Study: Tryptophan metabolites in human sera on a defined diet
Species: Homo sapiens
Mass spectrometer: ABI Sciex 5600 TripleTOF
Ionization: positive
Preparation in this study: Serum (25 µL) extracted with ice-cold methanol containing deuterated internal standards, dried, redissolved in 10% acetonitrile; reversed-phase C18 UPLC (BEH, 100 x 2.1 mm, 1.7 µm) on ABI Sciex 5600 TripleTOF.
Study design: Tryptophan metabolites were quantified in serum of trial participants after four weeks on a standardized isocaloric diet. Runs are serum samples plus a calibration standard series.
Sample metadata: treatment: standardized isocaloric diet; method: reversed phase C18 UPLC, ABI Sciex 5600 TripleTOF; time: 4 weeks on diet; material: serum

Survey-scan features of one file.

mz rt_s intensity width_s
182.102 405 1.3e2 18
111.053 405 1.1e2 25
108.053 405 1.0e2 23
104.079 405 1.0e2 34
70.996 405 9.8e1 145
130.095 405 8.5e1 18
151.041 405 8.2e1 9
223.118 407 5.8e2 9
183.120 407 2.7e2 11
208.151 407 2.4e2 11
169.138 409 1.0e2 34
143.047 409 9.3e1 69
207.197 409 8.6e1 18
189.146 409 7.3e1 14
172.009 409 5.7e1 16
139.124 412 6.0e2 14
218.992 412 6.0e2 9
121.111 412 5.1e2 11
165.987 412 4.6e2 9
254.007 412 4.4e2 9
155.121 412 3.6e2 11
193.986 412 2.4e2 11
301.095 412 2.3e2 7
253.134 412 1.4e2 44
191.125 412 1.1e2 39
111.126 412 6.5e1 46
267.150 414 5.3e2 9
195.931 414 4.9e2 23
195.122 414 4.6e2 12
227.152 414 4.4e2 12
137.108 414 4.4e2 16
186.974 414 4.1e2 41
353.357 414 3.2e2 9
199.115 414 2.8e2 48
190.952 414 2.6e2 14
221.139 414 2.5e2 14
119.097 414 2.4e2 14
87.949 414 2.1e2 14
94.973 414 1.9e2 67
136.124 414 1.7e2 57
251.212 414 1.7e2 23
133.112 414 1.6e2 18
177.106 414 1.2e2 23
191.089 414 1.1e2 21
115.950 414 1.0e2 32
94.072 414 9.5e1 44
184.903 414 9.4e1 25
253.207 414 7.4e1 28
221.114 414 6.9e1 18
129.984 414 5.3e1 14
95.056 414 4.8e1 18
223.155 416 7.2e1 18
79.005 416 4.8e1 28
72.085 416 4.0e1 23
75.049 416 3.4e1 18
111.090 419 1.8e2 16
273.197 421 5.3e2 21
310.235 421 2.3e2 9
229.165 421 2.3e2 23
193.102 421 1.9e2 11
179.123 421 1.1e2 21
85.001 421 6.8e1 87
67.032 421 6.6e1 18
122.091 421 4.9e1 14
183.094 421 4.0e1 21
149.057 423 1.3e2 16
223.086 423 1.3e2 21
182.980 423 1.2e2 46
140.001 423 7.2e1 30
153.141 426 3.4e2 9
135.128 426 1.7e2 11
235.121 426 1.0e2 23
216.146 426 3.8e1 21
391.274 428 7.3e2 21
352.351 428 4.9e2 44
235.016 428 4.0e2 7
241.130 428 3.3e2 9
279.122 428 3.1e2 11
130.060 428 3.1e2 7
143.972 428 2.9e2 34
236.963 428 2.9e2 23
127.050 428 2.9e2 11
161.027 428 2.2e2 21
209.138 428 2.1e2 21
137.998 428 2.1e2 11
122.974 428 2.1e2 32
235.119 428 1.9e2 37
318.230 428 1.6e2 21
369.290 428 1.6e2 18
213.133 428 1.5e2 30
235.156 428 1.3e2 18
118.949 428 1.0e2 7
132.113 428 9.3e1 14
128.962 430 4.2e2 21
123.062 430 1.8e2 21
84.003 430 1.4e2 39
105.078 430 6.9e1 23
178.140 430 6.3e1 37
103.964 430 5.4e1 30
237.174 430 5.1e1 18
